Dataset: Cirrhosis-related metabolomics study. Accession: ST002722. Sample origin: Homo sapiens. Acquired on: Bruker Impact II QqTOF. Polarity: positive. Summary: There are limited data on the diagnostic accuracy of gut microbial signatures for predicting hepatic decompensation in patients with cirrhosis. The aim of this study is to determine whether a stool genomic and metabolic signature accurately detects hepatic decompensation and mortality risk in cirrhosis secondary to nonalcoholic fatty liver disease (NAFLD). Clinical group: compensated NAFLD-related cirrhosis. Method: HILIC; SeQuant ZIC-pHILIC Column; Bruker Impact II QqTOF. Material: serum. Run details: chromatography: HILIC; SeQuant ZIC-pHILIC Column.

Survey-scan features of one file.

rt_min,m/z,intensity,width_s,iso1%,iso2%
1.98,299.259,3.1e3,15,-,-
1.98,573.072,3.0e3,12,-,-
1.98,563.731,2.9e3,20,95,-
1.98,747.527,2.9e3,35,-,-
1.98,559.061,2.9e3,12,-,-
1.98,534.380,2.9e3,15,-,-
2.03,705.491,1.3e4,23,54,-
2.03,763.531,1.2e4,23,66,-
2.03,603.423,1.1e4,15,41,-
2.03,836.577,9.9e3,21,51,-
2.03,821.570,8.3e3,20,69,-
2.03,814.562,7.7e3,20,83,-
2.03,750.518,7.6e3,21,45,-
2.03,786.043,7.0e3,17,-,-
2.03,295.227,6.4e3,9,-,-
2.03,865.600,5.7e3,23,74,-
2.03,851.582,5.6e3,18,-,-
2.03,779.035,5.6e3,15,87,-
2.03,808.057,5.4e3,15,-,-
2.03,589.407,5.4e3,18,-,-
2.03,843.582,5.4e3,23,89,-
2.03,852.587,4.9e3,15,50,-
2.03,879.610,4.8e3,21,55,-
2.03,938.649,4.8e3,23,53,-
2.03,858.592,4.8e3,23,88,-
2.03,835.584,4.8e3,29,62,-
2.03,523.366,4.8e3,15,53,-
2.03,384.296,4.6e3,12,-,-
2.03,872.606,4.5e3,23,76,-
2.03,277.216,4.5e3,18,-,-
2.03,887.609,4.5e3,20,60,-
2.03,612.428,4.2e3,23,83,-
2.03,597.751,4.2e3,15,-,-
2.03,765.532,4.2e3,38,-,-
2.03,647.951,4.0e3,18,-,-
2.03,626.437,3.9e3,23,-,-
2.03,457.325,3.6e3,18,-,-
2.03,910.624,3.6e3,23,-,-
2.03,636.445,3.6e3,29,-,-
2.03,583.076,3.5e3,20,92,-
